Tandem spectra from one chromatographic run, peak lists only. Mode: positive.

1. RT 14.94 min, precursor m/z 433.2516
m/z (Th)	Intensity
98.9839	100
210.9492	20
208.9520	14

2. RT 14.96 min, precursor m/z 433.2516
m/z (Th)	Intensity
320.9182	100
322.9609	88
415.3044	57
416.2768	32
318.9652	13
211.0024	11
373.1753	10
208.9968	8
323.9583	7
375.1901	7
387.4043	6
359.1902	6
345.0743	5
289.1900	5
321.9571	5
235.2382	4
398.3589	4
327.3495	4
153.0447	4
373.9411	3

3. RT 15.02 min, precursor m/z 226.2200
m/z (Th)	Intensity
167.1923	100
166.1065	34
209.1909	29
141.1342	27
100.0999	26
150.1379	17
184.2206	9
168.2074	7
152.1632	7
182.1693	7
190.2446	6
192.1477	4
169.0783	4

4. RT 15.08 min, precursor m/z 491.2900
m/z (Th)	Intensity
473.4049	100
474.4050	38
431.2807	29
433.4137	25
403.2661	20
482.4355	15
371.2671	14
447.4271	13
429.5035	13
415.4479	9
483.0489	9
285.1878	8
480.1794	8
435.4174	7
417.1895	7
455.4097	7
357.2894	6
309.2490	6
438.2686	5
437.4194	5
375.1506	5
459.3304	5
379.3132	5
347.3240	5
427.2993	5
391.3720	5
428.1890	4
446.4489	4

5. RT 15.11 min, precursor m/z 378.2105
m/z (Th)	Intensity
360.2752	100
361.2132	60
346.3348	43
318.1009	24
99.0728	19
157.0468	17
315.1740	16
248.2075	16
123.0472	14
343.2217	13
222.1554	12
251.0506	11
303.2302	10
265.2583	10
369.8534	10
111.1345	9
249.1409	8
113.1024	8
320.3843	8
316.3077	7
333.2824	7
321.2381	7
294.2923	6
235.1386	6
171.1348	6
206.1917	5
342.3012	5
359.1028	5

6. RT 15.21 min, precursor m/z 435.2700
m/z (Th)	Intensity
98.9839	100
210.9494	12
123.0798	5
212.9471	4
208.9493	3

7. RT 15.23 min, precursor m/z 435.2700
m/z (Th)	Intensity
417.3085	100
322.9525	61
320.9914	26
324.9916	25
375.2957	18
210.9826	12
399.3862	11
418.2463	10
389.4327	10
400.2839	7
373.3869	7
347.3178	7
377.3148	7
407.4033	6
263.2938	6
267.2047	4
179.1299	4
376.3992	4
391.4431	4
351.0006	3
213.0361	3
307.1222	3
281.3500	3
181.1004	3
355.4120	3

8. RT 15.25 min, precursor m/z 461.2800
m/z (Th)	Intensity
443.4122	100
403.2971	25
444.4441	22
425.3804	17
387.3372	16
417.3587	15
401.2235	14
329.3198	13
420.4203	10
405.2310	10
415.4607	10
137.1287	8
123.1298	8
141.1758	7
332.8672	7
426.2826	7
253.2778	7
419.3329	7
363.3464	7
349.8952	7
385.3164	7
373.3505	7
303.2090	6
267.1761	6
452.8745	6
173.2059	6
357.2910	6
366.2310	6

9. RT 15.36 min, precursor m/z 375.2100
m/z (Th)	Intensity
357.3331	100
339.3515	20
358.3070	19
315.1843	18
317.2597	18
298.2803	12
163.1632	12
265.1070	12
297.2252	11
279.3461	10
121.1303	10
237.2932	9
329.3027	8
235.2500	8
359.4130	7
247.2283	7
330.2197	7
331.4081	7
251.2521	7
347.0857	6
249.2641	6
340.4142	6
313.2891	6
291.1651	5
156.1158	5
284.3334	5
290.1740	4
235.8608	4

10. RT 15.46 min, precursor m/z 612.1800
m/z (Th)	Intensity
357.0665	100
355.0686	60
356.0691	40
285.0088	36
221.0834	35
149.0444	27
287.0060	27
299.0609	21
239.0940	21
402.9816	18
301.0579	17
420.9909	14
286.0087	13
417.0334	12
223.0800	11
281.0503	10
167.0549	10
222.0843	10
300.0615	9
283.0473	9
241.0900	8
151.0409	7
346.9731	6
240.0959	5
282.0508	5
401.9830	5
400.9839	5
415.0349	4

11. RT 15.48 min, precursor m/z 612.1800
m/z (Th)	Intensity
357.0666	100
355.1119	53
356.0810	37
579.2194	10
595.4707	8
373.1992	7
594.6475	6
281.1275	6
221.0952	5
283.1105	4
552.4557	3
371.1431	3
223.0477	3

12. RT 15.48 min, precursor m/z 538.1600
m/z (Th)	Intensity
301.0578	100
299.0606	90
149.0443	78
417.0330	77
283.0473	56
281.0501	49
300.0609	41
346.9728	27
167.0549	22
361.0243	22
151.0410	21
282.0504	21
416.0350	13
221.0833	12
223.0644	12
415.0340	11
344.9745	11
345.9753	10
343.0149	10
150.0431	8
359.0275	8
239.0939	7
169.0509	7
225.0546	7
505.1040	6
328.9622	6
360.0280	5
478.8647	5

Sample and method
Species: Homo sapiens
Mass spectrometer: LTQ Orbitrap Velos
Sample: treatment: icMERS-CoV infection; method: lipidomics LC-MS/MS, HSST3 column, positive mode; time: 36 h; material: primary lung fibroblasts
Study: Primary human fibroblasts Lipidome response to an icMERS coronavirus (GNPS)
